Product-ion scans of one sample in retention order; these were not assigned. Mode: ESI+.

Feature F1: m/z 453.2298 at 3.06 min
m/e = 110.0707; 129.1024; 136.0741; 173.1265; 200.1451; 216.0920; 227.1145; 435.2177; 436.2229; 453.2293
Intensity = 32; 14; 23; 11; 11; 12; 13; 100; 23; 97

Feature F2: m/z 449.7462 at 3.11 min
m/e = 116.0704; 129.1014; 143.0809; 161.0913; 171.0759; 189.0866; 216.1336; 270.1447; 310.1745; 435.2184
Intensity = 51; 100; 28; 40; 40; 28; 53; 20; 27; 28

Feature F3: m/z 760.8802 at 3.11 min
m/e = 169.0970; 240.1331; 259.0923; 342.1280; 360.1387; 413.1650; 414.1650; 431.1758; 444.2439; 612.3293
Intensity = 36; 47; 19; 100; 24; 51; 26; 25; 22; 22

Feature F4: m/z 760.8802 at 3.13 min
m/e = 141.1006; 169.0953; 213.0864; 240.1332; 337.1901; 342.1271; 413.1631; 431.1715; 444.2422; 612.3347
Intensity = 28; 44; 30; 68; 23; 100; 45; 30; 44; 43

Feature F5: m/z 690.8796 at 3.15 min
m/e = 152.0556; 173.1212; 355.1897; 432.7335; 520.0092; 539.7977; 540.0048; 602.0259; 622.0239; 656.9887
Intensity = 30; 26; 30; 29; 30; 29; 100; 55; 38; 31

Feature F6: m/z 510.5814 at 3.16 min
m/e = 110.0713; 136.0753; 173.0915; 175.1181; 201.0865; 209.1018; 266.1237; 304.1595; 417.2434; 488.2805
Intensity = 64; 100; 26; 48; 29; 42; 36; 29; 32; 58

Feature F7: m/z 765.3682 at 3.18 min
m/e = 110.0710; 175.1179; 209.1020; 337.1984; 365.1909; 366.1967; 408.2314; 436.2285; 651.8052; 765.3655
Intensity = 42; 37; 31; 49; 48; 21; 25; 33; 27; 100

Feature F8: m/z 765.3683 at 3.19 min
m/e = 110.0714; 175.1186; 181.1078; 209.1029; 337.1964; 365.1910; 408.2337; 436.2270; 652.3049; 765.3671
Intensity = 68; 42; 33; 37; 62; 67; 28; 34; 32; 100

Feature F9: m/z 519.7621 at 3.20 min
m/e = 120.0806; 129.1014; 131.0793; 133.0590; 141.0650; 159.0758; 198.0864; 216.0968; 232.0909; 374.2398
Intensity = 33; 100; 22; 20; 62; 30; 62; 30; 20; 16

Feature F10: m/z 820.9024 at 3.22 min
m/e = 241.0818; 276.1496; 342.1277; 360.1388; 381.1742; 413.1661; 472.2728; 605.8177; 606.3130; 640.3589
Intensity = 31; 24; 100; 39; 19; 82; 32; 24; 30; 24

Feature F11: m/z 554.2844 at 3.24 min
m/e = 110.0703; 129.1006; 136.0738; 143.0806; 157.1324; 185.1281; 243.1319; 256.1635; 258.1432; 279.0947
Intensity = 27; 35; 47; 47; 100; 88; 26; 45; 40; 27

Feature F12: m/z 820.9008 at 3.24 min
m/e = 169.0982; 213.0862; 241.0809; 259.0858; 276.1545; 298.1383; 342.1267; 413.1619; 472.2745; 640.3618
Intensity = 32; 39; 53; 32; 38; 30; 100; 52; 74; 48

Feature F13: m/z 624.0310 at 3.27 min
m/e = 393.9685; 455.9855; 475.9912; 477.9867; 540.0046; 558.0142; 622.0287
Intensity = 3; 2; 3; 5; 11; 4; 100

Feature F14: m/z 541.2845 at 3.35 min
m/e = 129.1024; 143.1172; 156.0764; 187.0699; 216.0975; 227.1127; 257.1209; 258.1068; 286.1389; 287.1355
Intensity = 58; 55; 100; 46; 33; 63; 37; 36; 48; 29

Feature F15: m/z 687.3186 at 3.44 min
m/e = 110.0703; 129.1024; 136.0754; 148.0607; 185.1251; 229.1151; 261.1429; 521.7340; 522.2381; 602.0135
Intensity = 67; 48; 84; 39; 51; 37; 100; 45; 42; 81

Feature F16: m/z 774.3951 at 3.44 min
m/e = 187.1050; 216.0980; 258.1071; 343.1972; 371.1903; 404.2140; 430.2250; 472.2361; 772.4167; 774.4006
Intensity = 62; 76; 97; 48; 53; 49; 54; 52; 47; 100

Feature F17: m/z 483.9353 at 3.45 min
m/e = 110.0711; 129.1021; 156.0757; 171.1481; 186.0870; 209.1025; 228.1331; 266.1596; 481.2604; 482.2629
Intensity = 16; 11; 18; 26; 9; 8; 10; 9; 100; 40

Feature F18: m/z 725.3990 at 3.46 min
m/e = 129.1026; 156.0752; 171.1486; 199.1443; 228.1333; 266.1588; 327.2018; 337.2015; 692.2993; 725.3956
Intensity = 51; 100; 85; 89; 95; 55; 68; 46; 56; 89

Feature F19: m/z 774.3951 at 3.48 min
m/e = 186.0859; 187.0694; 216.0969; 258.1071; 404.2108; 454.2287; 472.2353; 586.2842; 657.3166; 774.3919
Intensity = 25; 34; 35; 100; 27; 34; 36; 25; 30; 40

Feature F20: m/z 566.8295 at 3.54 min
m/e = 108.0440; 129.1032; 156.0107; 173.1270; 201.1226; 216.1336; 230.1108; 231.0963; 285.0186; 286.0230
Intensity = 10; 16; 99; 28; 10; 12; 17; 14; 100; 10

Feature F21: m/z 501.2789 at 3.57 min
m/e = 118.0855; 129.1001; 183.1462; 187.0686; 189.1203; 216.0934; 242.1082; 258.1049; 414.2283; 485.2661
Intensity = 45; 100; 49; 40; 40; 44; 36; 45; 42; 76

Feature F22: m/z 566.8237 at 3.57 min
m/e = 92.0477; 108.0432; 129.1000; 130.0145; 156.0092; 157.0125; 285.0161; 286.0185; 287.0116; 565.2752
Intensity = 4; 10; 4; 3; 100; 5; 99; 9; 6; 3

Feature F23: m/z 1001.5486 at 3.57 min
m/e = 257.1207; 285.0182; 472.2263; 548.5703; 598.3479; 599.3464; 602.0146; 813.4361; 885.4743; 1001.5473
Intensity = 9; 24; 11; 8; 11; 8; 11; 11; 10; 100

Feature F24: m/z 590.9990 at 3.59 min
m/e = 110.0682; 129.0989; 156.0079; 156.0739; 306.9930; 307.9970; 308.9904; 309.9911; 340.9678; 358.9769
Intensity = 7; 6; 4; 4; 100; 16; 38; 4; 3; 3

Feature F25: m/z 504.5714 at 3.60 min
m/e = 102.0540; 110.0684; 129.0989; 133.0826; 167.0743; 195.0810; 209.1320; 245.0720; 247.0660; 310.1658
Intensity = 26; 60; 100; 80; 25; 29; 25; 27; 25; 32

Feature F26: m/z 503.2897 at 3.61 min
m/e = 110.0673; 120.0762; 129.0980; 133.0813; 136.0711; 166.0592; 177.1051; 209.1337; 238.1142; 467.1786
Intensity = 100; 33; 55; 57; 43; 26; 27; 34; 23; 37

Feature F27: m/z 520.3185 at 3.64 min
m/e = 129.0996; 133.0824; 136.0721; 156.0743; 177.1066; 201.1144; 221.1327; 226.1118; 459.2668; 503.2952
Intensity = 12; 100; 11; 9; 72; 9; 18; 10; 10; 23

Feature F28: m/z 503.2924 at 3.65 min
m/e = 110.0671; 129.0986; 133.0820; 136.0724; 159.0876; 169.0932; 177.1067; 183.1447; 185.0862; 186.1214
Intensity = 20; 32; 100; 12; 13; 14; 20; 13; 14; 13

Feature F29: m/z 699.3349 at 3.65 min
m/e = 129.0969; 130.0511; 143.1158; 171.1068; 185.0836; 187.0630; 187.1013; 217.0742; 227.0631; 316.1067
Intensity = 52; 41; 49; 88; 39; 72; 53; 40; 100; 39

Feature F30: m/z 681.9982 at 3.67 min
m/e = 110.0693; 115.0844; 129.1000; 136.0738; 159.0891; 160.0936; 170.0569; 175.1166; 186.1211; 209.1001
Intensity = 17; 16; 17; 10; 100; 14; 10; 16; 12; 10

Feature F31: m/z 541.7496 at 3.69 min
m/e = 110.0708; 132.1007; 181.1080; 192.0758; 209.1024; 212.1019; 238.1172; 308.1700; 538.2244; 539.2259
Intensity = 22; 12; 23; 24; 100; 27; 25; 29; 47; 12

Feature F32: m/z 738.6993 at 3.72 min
m/e = 110.0704; 120.0795; 129.1014; 192.0999; 195.0829; 207.1244; 235.1164; 237.1237; 265.1171; 341.1863
Intensity = 76; 31; 52; 30; 26; 24; 43; 100; 55; 36

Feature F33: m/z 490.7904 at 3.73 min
m/e = 110.0711; 129.1002; 136.0750; 141.1006; 183.1466; 184.1536; 186.1210; 187.1063; 216.0992; 235.1169
Intensity = 33; 89; 41; 25; 27; 25; 24; 100; 21; 23

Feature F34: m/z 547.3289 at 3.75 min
m/e = 110.0699; 120.0783; 129.1022; 130.0476; 131.0694; 133.0850; 136.0745; 173.1290; 177.1104; 185.1631
Intensity = 50; 55; 61; 35; 34; 100; 55; 35; 94; 32

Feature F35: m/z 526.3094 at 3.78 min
m/e = 110.0713; 120.0792; 129.1022; 136.0763; 141.1016; 169.0961; 187.1075; 237.1228; 239.1118; 263.1371
Intensity = 44; 28; 58; 20; 17; 30; 100; 35; 16; 27

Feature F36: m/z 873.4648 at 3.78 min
m/e = 258.1073; 286.1407; 357.1740; 371.1883; 404.2125; 442.2603; 470.2585; 553.2944; 756.3850; 873.4642
Intensity = 58; 90; 86; 64; 69; 62; 82; 71; 79; 100

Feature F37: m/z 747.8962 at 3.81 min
m/e = 110.0695; 166.0572; 209.1348; 220.1039; 237.1286; 238.1324; 251.1440; 350.2107; 356.1349; 451.2556
Intensity = 17; 37; 22; 29; 100; 21; 22; 40; 21; 40

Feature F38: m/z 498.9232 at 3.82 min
m/e = 110.0666; 129.0968; 132.0970; 164.1124; 166.0545; 199.1004; 220.1000; 227.0944; 237.1239; 350.2048
Intensity = 54; 27; 24; 24; 46; 25; 33; 27; 100; 36

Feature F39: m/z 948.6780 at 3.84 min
m/e = 133.0555; 159.0690; 227.0557; 245.0683; 288.1080; 301.1376; 316.0999; 317.1029; 387.1343; 388.1342
Intensity = 14; 13; 36; 19; 21; 15; 100; 13; 62; 19

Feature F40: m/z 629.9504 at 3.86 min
m/e = 110.0675; 130.0453; 136.0702; 148.0537; 159.0863; 173.0844; 183.0661; 185.0797; 186.1162; 568.2689
Intensity = 57; 42; 49; 37; 100; 33; 27; 29; 26; 32

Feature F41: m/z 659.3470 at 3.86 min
m/e = 102.0516; 110.0681; 120.0779; 129.0952; 156.0718; 181.0524; 203.0939; 216.0897; 231.0879; 287.1231
Intensity = 50; 77; 40; 83; 100; 56; 69; 97; 43; 45

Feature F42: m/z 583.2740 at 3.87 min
m/e = 110.0682; 129.0971; 132.0755; 136.0720; 155.0799; 159.0847; 209.0957; 216.0876; 270.1427; 583.2714
Intensity = 20; 23; 17; 23; 16; 24; 16; 52; 16; 100

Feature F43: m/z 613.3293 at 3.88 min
m/e = 110.0720; 120.0774; 129.0996; 156.0738; 159.0809; 187.1066; 201.1196; 217.0777; 295.0998; 613.3297
Intensity = 1; 2; 2; 2; 1; 1; 1; 1; 2; 100

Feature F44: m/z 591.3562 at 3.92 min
m/e = 120.0811; 129.1034; 133.0843; 157.1361; 177.1125; 214.1222; 227.1046; 227.1675; 369.2002; 419.2145
Intensity = 13; 44; 100; 11; 35; 12; 18; 13; 10; 10

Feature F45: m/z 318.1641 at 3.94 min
m/e = 139.0535; 145.0798; 150.0893; 183.0815; 227.0567; 231.0971; 261.1225; 278.1011; 279.1044; 285.8932
Intensity = 72; 71; 99; 71; 66; 72; 94; 85; 68; 100

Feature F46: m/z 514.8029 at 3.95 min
m/e = 110.0714; 120.0797; 129.1017; 157.0963; 169.0971; 183.1486; 186.1223; 203.1161; 212.1022; 258.1427
Intensity = 34; 62; 100; 33; 24; 28; 38; 24; 29; 27

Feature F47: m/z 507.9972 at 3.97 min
m/e = 110.0710; 120.0824; 129.1022; 132.1017; 136.0767; 183.1452; 198.0863; 237.1206; 258.1081; 341.1830
Intensity = 100; 63; 93; 60; 53; 30; 32; 58; 38; 39

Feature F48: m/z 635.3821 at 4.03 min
m/e = 130.0521; 133.0850; 134.0881; 155.0864; 173.0893; 177.1114; 178.1173; 187.1436; 201.1158; 226.1208
Intensity = 26; 100; 36; 30; 32; 59; 33; 26; 30; 28

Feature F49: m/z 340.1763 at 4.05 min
m/e = 110.0730; 133.0874; 186.1090; 189.0405; 233.0675; 234.0729; 277.0943; 337.6631; 338.1707; 340.1789
Intensity = 41; 82; 49; 50; 71; 43; 41; 100; 78; 88

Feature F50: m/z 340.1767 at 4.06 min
m/e = 136.0733; 143.1161; 153.0309; 171.1186; 183.0735; 216.0203; 217.9339; 251.1750; 326.0521; 340.1776
Intensity = 50; 51; 53; 85; 59; 55; 50; 66; 53; 100

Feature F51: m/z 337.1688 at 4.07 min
m/e = 174.0706; 183.0779; 189.0432; 207.0531; 218.0970; 233.0685; 240.1183; 251.0785; 315.1532; 337.1699
Intensity = 58; 52; 78; 75; 58; 86; 43; 55; 50; 100

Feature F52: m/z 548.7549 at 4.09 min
m/e = 129.1009; 136.0773; 146.1168; 181.1055; 183.1132; 192.0744; 209.1025; 212.0997; 308.1697; 538.2221
Intensity = 51; 35; 58; 30; 24; 46; 100; 35; 25; 54

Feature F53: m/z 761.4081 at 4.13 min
m/e = 129.1014; 181.1395; 185.0879; 266.1542; 467.7404; 516.2466; 695.9694; 721.9586; 743.3964; 761.4124
Intensity = 19; 14; 14; 12; 12; 14; 17; 12; 12; 100

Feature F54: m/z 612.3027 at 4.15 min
m/e = 110.0711; 120.0806; 136.0756; 147.1121; 166.0603; 207.1228; 235.1172; 237.1227; 238.1247; 265.1172
Intensity = 29; 15; 17; 10; 11; 11; 26; 100; 12; 23

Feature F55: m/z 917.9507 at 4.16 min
m/e = 120.0808; 235.1196; 237.1228; 265.1166; 412.1862; 711.8588; 712.3547; 785.3909; 785.8965; 917.9532
Intensity = 45; 43; 64; 100; 33; 74; 59; 35; 45; 86

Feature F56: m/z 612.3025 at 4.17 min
m/e = 110.0712; 120.0799; 129.1012; 136.0749; 166.0601; 235.1182; 237.1227; 238.1246; 257.1391; 265.1169
Intensity = 38; 26; 12; 18; 13; 32; 100; 16; 10; 25

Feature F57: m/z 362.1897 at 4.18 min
m/e = 120.0821; 129.0995; 177.1135; 201.1223; 227.0957; 233.0677; 277.0872; 339.2187; 360.1830; 362.1889
Intensity = 60; 58; 46; 50; 67; 69; 63; 55; 100; 50

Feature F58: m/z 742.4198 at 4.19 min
m/e = 129.1004; 201.1221; 205.1164; 226.1180; 229.1167; 325.1841; 513.2664; 526.3117; 526.8147; 640.3657
Intensity = 52; 79; 57; 72; 76; 100; 68; 44; 45; 58

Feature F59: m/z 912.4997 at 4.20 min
m/e = 127.0855; 155.0809; 252.1329; 294.1776; 438.2330; 652.3674; 680.3548; 681.3578; 793.4401; 912.4993
Intensity = 28; 53; 59; 51; 34; 30; 100; 48; 68; 96

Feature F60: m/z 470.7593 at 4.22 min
m/e = 120.0804; 121.0847; 129.1015; 171.1158; 181.0963; 233.1648; 235.1051; 248.1590; 349.2073; 446.2571
Intensity = 100; 10; 14; 11; 11; 15; 12; 16; 12; 18

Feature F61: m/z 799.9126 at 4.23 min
m/e = 110.0719; 120.0799; 129.0991; 186.0818; 189.1221; 235.1167; 237.1217; 238.1237; 265.1167; 382.1858
Intensity = 24; 19; 17; 16; 17; 21; 100; 23; 55; 16

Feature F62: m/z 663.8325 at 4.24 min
m/e = 110.0708; 120.0786; 129.1005; 158.0972; 203.1189; 217.0812; 229.1537; 242.1870; 346.1395; 622.0240
Intensity = 20; 15; 26; 32; 40; 16; 100; 24; 15; 20

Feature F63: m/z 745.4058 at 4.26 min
m/e = 120.0761; 129.0999; 133.0815; 134.0823; 136.0743; 300.1552; 743.3963; 745.4063
Intensity = 1; 1; 1; 1; 1; 1; 1; 100

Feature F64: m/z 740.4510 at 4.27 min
m/e = 110.0695; 131.0685; 133.0835; 134.0863; 175.0932; 177.1080; 221.1342; 309.1858; 723.4221; 740.4522
Intensity = 9; 9; 100; 12; 12; 66; 15; 8; 23; 20

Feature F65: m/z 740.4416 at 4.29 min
m/e = 102.0518; 129.0989; 133.0815; 173.0941; 177.1065; 178.1119; 221.1278; 723.4172; 724.4179; 740.4413
Intensity = 13; 19; 100; 13; 64; 15; 25; 21; 14; 14

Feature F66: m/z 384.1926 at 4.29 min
m/e = 156.1332; 157.1367; 178.1145; 183.1434; 184.1471; 205.1249; 211.1224; 212.0884; 367.2145; 384.1932
Intensity = 28; 5; 23; 50; 6; 100; 3; 2; 2; 3

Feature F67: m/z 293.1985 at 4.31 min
m/e = 139.0457; 157.0545; 171.0722; 189.0825; 194.0889; 212.0988; 230.1108; 231.1125; 239.1117; 248.1219
Intensity = 11; 16; 15; 16; 59; 100; 76; 12; 11; 44

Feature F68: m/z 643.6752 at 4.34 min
m/e = 102.0582; 120.0830; 129.1059; 141.1058; 173.0974; 230.1556; 237.1314; 245.0820; 263.1466; 358.1321
Intensity = 56; 44; 81; 32; 34; 59; 51; 47; 100; 39

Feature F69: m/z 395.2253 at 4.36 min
m/e = 133.0849; 144.0761; 175.0933; 177.1109; 199.0920; 221.1409; 261.1300; 303.1382; 347.1647; 391.1926
Intensity = 100; 51; 20; 77; 21; 27; 20; 19; 20; 28

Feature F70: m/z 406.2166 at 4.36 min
m/e = 133.0871; 144.0774; 145.0155; 177.1096; 233.0677; 251.0774; 277.0927; 403.7117; 404.2115; 406.2156
Intensity = 11; 6; 4; 10; 7; 4; 6; 6; 5; 100

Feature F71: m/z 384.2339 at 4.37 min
m/e = 133.0856; 146.0921; 156.1383; 157.1414; 177.1113; 178.1210; 183.1484; 184.1514; 205.1304; 223.1432
Intensity = 15; 5; 25; 7; 13; 18; 52; 15; 100; 5

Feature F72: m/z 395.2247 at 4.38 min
m/e = 120.0803; 129.0985; 133.0848; 144.0761; 166.0876; 177.1104; 290.1405; 307.1355; 312.1711; 393.2055
Intensity = 36; 48; 100; 24; 23; 46; 17; 17; 30; 20

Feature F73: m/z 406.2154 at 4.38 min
m/e = 133.0818; 136.0757; 155.0822; 174.0696; 177.1136; 201.1185; 219.1495; 233.0674; 272.7782; 406.2147
Intensity = 14; 15; 17; 14; 14; 11; 12; 18; 11; 100

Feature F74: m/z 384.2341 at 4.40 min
m/e = 120.0792; 133.0866; 156.1360; 158.1394; 178.1177; 183.1481; 205.1304; 253.0941; 313.2054; 331.2159
Intensity = 12; 14; 26; 12; 38; 100; 81; 14; 16; 11

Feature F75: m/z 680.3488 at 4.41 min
m/e = 110.0699; 136.0751; 156.0763; 173.1274; 183.1482; 211.1424; 235.1177; 253.1279; 580.2904; 580.7917
Intensity = 17; 21; 42; 72; 81; 56; 38; 100; 26; 15

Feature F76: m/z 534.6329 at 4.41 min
m/e = 120.0797; 129.1018; 130.1063; 173.1279; 199.1072; 201.1227; 227.1024; 228.1323; 275.1696; 374.1701
Intensity = 53; 100; 22; 41; 28; 32; 37; 21; 19; 53

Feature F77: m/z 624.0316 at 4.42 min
m/e = 393.9685; 455.9851; 475.9914; 477.9875; 540.0045; 558.0148; 622.0290
Intensity = 2; 2; 3; 5; 11; 3; 100

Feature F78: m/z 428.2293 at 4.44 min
m/e = 133.0848; 177.1106; 207.0533; 221.1379; 233.0698; 365.1467; 425.2160; 425.7207; 426.2169; 428.2290
Intensity = 6; 10; 3; 3; 3; 3; 4; 6; 4; 100

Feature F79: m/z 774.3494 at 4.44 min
m/e = 158.0437; 231.0599; 273.0709; 388.0970; 389.1003; 473.1867; 501.1817; 502.1837; 572.2171; 643.2528
Intensity = 25; 38; 39; 100; 21; 46; 78; 18; 55; 15

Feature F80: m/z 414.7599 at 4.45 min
m/e = 102.0665; 124.0805; 129.1031; 133.0854; 144.0761; 155.0970; 175.0952; 177.1102; 178.1143; 221.1334
Intensity = 34; 14; 9; 100; 13; 14; 10; 56; 10; 11

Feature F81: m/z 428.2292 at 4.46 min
m/e = 133.0856; 159.0919; 177.1089; 187.1092; 196.1454; 214.1619; 233.0668; 425.2261; 425.7212; 428.2285
Intensity = 11; 6; 7; 8; 6; 4; 5; 5; 9; 100

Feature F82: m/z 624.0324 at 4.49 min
m/e = 393.9684; 455.9853; 475.9933; 477.9872; 540.0040; 558.0151; 622.0292
Intensity = 3; 2; 3; 4; 11; 3; 100

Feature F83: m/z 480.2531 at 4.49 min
m/e = 110.0710; 129.0994; 166.0894; 197.0918; 201.1251; 213.0870; 468.2367; 471.2480; 472.7444; 480.2553
Intensity = 31; 21; 23; 22; 27; 23; 31; 63; 20; 100

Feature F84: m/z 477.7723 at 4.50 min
m/e = 133.0857; 136.0745; 218.1026; 233.0700; 447.2336; 447.7243; 458.2154; 469.2435; 471.2501; 471.7560
Intensity = 56; 68; 63; 60; 100; 90; 57; 59; 60; 94

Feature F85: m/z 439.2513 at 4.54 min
m/e = 124.0792; 129.1013; 133.0848; 136.0768; 144.0752; 177.1114; 187.1392; 213.1577; 287.1436; 347.1692
Intensity = 16; 13; 100; 17; 22; 56; 12; 10; 17; 11

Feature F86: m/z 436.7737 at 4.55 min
m/e = 102.0679; 110.0700; 120.0827; 133.0842; 136.0755; 144.0734; 177.1094; 209.1245; 221.1333; 349.1736
Intensity = 40; 21; 24; 100; 23; 29; 29; 21; 44; 23

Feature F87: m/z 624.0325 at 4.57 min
m/e = 393.9700; 413.9748; 455.9862; 475.9921; 477.9877; 540.0049; 558.0145; 622.0290; 624.0306
Intensity = 3; 2; 3; 3; 4; 12; 4; 100; 2

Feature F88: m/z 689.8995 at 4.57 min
m/e = 129.1021; 136.0741; 141.1021; 159.0903; 169.0950; 201.1226; 229.1175; 268.1663; 514.2871; 602.0222
Intensity = 60; 32; 28; 30; 41; 32; 100; 39; 31; 31

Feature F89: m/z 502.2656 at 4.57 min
m/e = 110.0723; 127.0842; 129.0999; 133.0865; 200.1407; 203.0971; 490.2494; 493.2575; 493.7630; 502.2679
Intensity = 24; 24; 37; 28; 20; 21; 20; 36; 26; 100

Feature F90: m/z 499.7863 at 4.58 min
m/e = 120.0818; 129.1020; 207.0533; 209.1418; 228.0913; 233.0678; 326.1526; 469.2457; 469.7489; 493.2570
Intensity = 69; 92; 65; 63; 60; 98; 58; 85; 60; 100

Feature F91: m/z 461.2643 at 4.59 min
m/e = 102.0669; 124.0809; 133.0856; 144.0758; 166.0879; 177.1113; 178.1149; 188.1030; 221.1371; 331.1713
Intensity = 11; 14; 100; 41; 19; 56; 11; 10; 21; 8

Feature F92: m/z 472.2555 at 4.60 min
m/e = 133.0855; 144.0762; 166.0880; 177.1104; 221.1373; 277.0955; 469.2464; 469.7479; 470.2448; 472.2552
Intensity = 5; 7; 2; 7; 2; 2; 6; 4; 2; 100

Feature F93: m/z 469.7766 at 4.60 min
m/e = 102.0671; 133.0855; 144.0763; 155.1000; 166.0895; 177.1109; 221.1390; 233.0684; 240.1095; 277.0958
Intensity = 20; 100; 36; 17; 23; 63; 16; 16; 15; 18

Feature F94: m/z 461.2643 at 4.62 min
m/e = 102.0679; 110.0718; 133.0852; 144.0758; 177.1109; 188.1010; 221.1370; 239.1498; 331.1664; 419.2237
Intensity = 14; 12; 100; 21; 82; 10; 21; 9; 11; 9

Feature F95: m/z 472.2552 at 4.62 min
m/e = 133.0864; 144.0751; 177.1107; 218.0958; 221.1384; 277.0978; 469.2462; 469.7482; 470.2443; 472.2546
Intensity = 10; 4; 9; 3; 3; 4; 8; 5; 4; 100

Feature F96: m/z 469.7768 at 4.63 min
m/e = 133.0858; 144.0752; 155.0965; 166.0873; 177.1108; 188.1032; 218.0981; 221.1381; 375.1950; 447.2327
Intensity = 100; 52; 44; 37; 75; 25; 22; 35; 31; 25

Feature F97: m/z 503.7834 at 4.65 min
m/e = 127.0857; 129.1022; 131.0818; 155.0796; 169.1330; 197.1268; 198.0886; 217.0803; 330.1654; 502.2639
Intensity = 30; 100; 28; 30; 84; 28; 28; 49; 39; 43

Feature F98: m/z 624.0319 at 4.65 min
m/e = 393.9697; 415.9702; 455.9856; 475.9916; 477.9882; 540.0046; 558.0140; 622.0287; 624.0331
Intensity = 3; 2; 2; 2; 5; 11; 4; 100; 2

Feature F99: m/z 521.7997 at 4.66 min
m/e = 120.0786; 133.0848; 177.1088; 233.0695; 251.0840; 458.2221; 491.2582; 492.2653; 502.2503; 515.2679
Intensity = 42; 44; 34; 58; 37; 39; 100; 33; 51; 40

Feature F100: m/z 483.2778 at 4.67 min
m/e = 102.0670; 124.0790; 133.0856; 134.0885; 144.0758; 155.0998; 166.0880; 177.1116; 178.1143; 221.1384
Intensity = 17; 8; 100; 7; 28; 7; 7; 58; 6; 13

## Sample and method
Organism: Homo sapiens
Instrument: maXis
This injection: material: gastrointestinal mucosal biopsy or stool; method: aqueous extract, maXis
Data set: Human dataset
